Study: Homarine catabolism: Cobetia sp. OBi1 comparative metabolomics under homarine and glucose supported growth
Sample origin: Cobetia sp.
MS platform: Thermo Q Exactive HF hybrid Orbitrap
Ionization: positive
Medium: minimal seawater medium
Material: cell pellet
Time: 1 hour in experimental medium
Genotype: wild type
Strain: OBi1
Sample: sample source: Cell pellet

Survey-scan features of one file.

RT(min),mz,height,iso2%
13.90,230.995,1.0e6,-
13.90,822.992,4.7e5,34
13.90,365.011,3.5e5,-
13.90,575.977,1.6e5,-
13.90,249.020,1.5e5,-
13.90,460.983,1.1e5,-
13.90,232.991,1.0e5,-
13.91,60.064,3.9e5,-
13.91,60.058,1.1e5,-
13.93,60.045,4.9e5,-
13.95,244.024,1.1e5,18
14.16,143.082,2.0e5,-
14.18,112.062,1.2e5,-
14.24,138.055,5.0e5,-
14.24,248.077,4.7e5,-
14.25,367.094,6.6e5,-
14.34,142.939,1.8e5,-
14.49,296.046,2.6e5,-
14.65,143.082,2.0e5,-
14.72,159.077,1.1e5,-
14.83,104.071,3.9e5,-
14.85,138.055,2.6e6,-
14.85,143.082,1.2e6,-
14.85,159.077,3.7e5,-
14.85,148.060,2.3e5,-
15.20,138.055,5.8e5,-
15.20,143.082,2.5e5,-
15.41,232.166,4.6e5,-
15.43,598.069,1.1e5,7
15.50,138.055,7.9e6,-
15.50,143.082,3.5e6,-
15.50,159.077,8.3e5,-
15.50,148.060,4.1e5,-
15.50,196.108,3.0e5,-
15.50,141.074,1.2e5,-
15.50,147.076,1.0e5,-
15.51,64.016,2.5e5,-
15.64,226.116,2.0e5,-
15.67,138.055,1.6e7,-
15.67,143.082,6.9e6,-
15.67,159.077,1.4e6,-
15.67,196.108,1.3e6,-
15.67,148.060,7.5e5,-
15.67,94.066,4.3e5,-
15.67,130.050,2.4e5,-
15.67,141.074,2.4e5,-
15.67,147.076,2.0e5,-
15.67,73.077,1.9e5,-
15.67,153.090,1.3e5,-
15.67,84.045,1.1e5,-
15.67,181.011,1.1e5,-
15.70,204.134,8.9e5,1
15.74,112.062,1.1e5,-
15.95,269.125,1.2e5,-
15.99,133.097,1.3e5,-
16.04,116.071,1.1e5,-
16.48,138.055,3.4e6,-
16.48,143.082,1.5e6,-
16.48,159.077,4.0e5,-
16.48,148.060,2.4e5,-
16.48,130.050,1.1e5,-
16.50,94.066,1.4e5,-
16.86,246.181,4.0e6,-
16.88,229.155,1.4e5,-
16.88,105.043,1.4e5,-
16.88,268.163,1.0e5,-
16.93,247.185,4.6e5,-
17.24,143.082,1.2e5,-
17.59,138.055,4.0e5,-
17.59,143.082,1.5e5,-
18.08,147.113,4.8e5,-
18.08,130.086,2.0e5,-
18.24,138.055,2.1e6,-
18.24,143.082,1.0e6,-
18.24,159.077,2.3e5,-
18.24,148.060,2.2e5,-
18.34,112.062,1.2e5,-
18.38,138.055,8.6e5,-
18.38,143.082,3.5e5,-
18.86,138.055,7.1e5,-
18.88,62.061,1.5e5,-
18.89,176.122,1.2e5,-
18.93,143.082,3.1e5,-
18.94,175.119,1.9e6,-
18.96,185.127,4.8e6,-
19.03,184.124,2.0e5,-
19.03,207.109,1.5e5,-
19.06,138.055,2.0e6,-
19.06,143.082,9.2e5,-
19.06,159.076,2.6e5,-
19.06,148.060,1.1e5,-
19.48,138.055,3.4e5,-
19.49,143.082,1.7e5,-
19.75,138.055,7.9e5,-
19.75,143.082,3.7e5,-
19.77,75.100,1.2e5,-
19.79,62.061,1.2e5,-
19.93,123.055,2.3e5,-
19.96,255.098,2.8e5,-
20.73,144.928,1.6e5,-
20.78,62.982,1.7e5,-
20.94,122.006,1.2e5,-
20.96,123.041,5.6e5,-
21.78,164.067,7.2e5,-
21.78,149.023,1.4e5,-
21.78,186.944,1.1e5,-
21.87,141.051,1.3e5,-
21.97,85.077,6.8e6,-
21.97,112.087,4.0e6,-
21.97,70.066,2.5e6,-
21.97,103.087,2.3e6,-
21.97,97.076,1.6e6,-
21.97,113.108,1.2e6,-
21.97,99.092,7.4e5,-
21.97,101.108,7.3e5,-
21.97,109.076,6.9e5,-
21.97,100.087,6.0e5,-
21.97,122.071,5.9e5,-
21.97,115.087,5.4e5,-
21.97,75.056,5.4e5,-
21.97,89.071,5.3e5,-
21.97,127.087,4.7e5,-
21.97,128.082,3.6e5,-
21.97,116.082,3.4e5,-
21.97,136.087,3.3e5,-
21.97,125.107,3.1e5,-
21.97,117.102,2.9e5,-
21.97,96.056,2.3e5,-
21.97,152.082,2.2e5,-
21.97,96.081,2.1e5,-
21.97,76.040,1.7e5,-
21.97,131.082,1.4e5,-
21.97,98.097,1.3e5,-
21.97,123.092,1.2e5,-
21.97,82.066,1.2e5,-
21.97,144.077,1.2e5,-
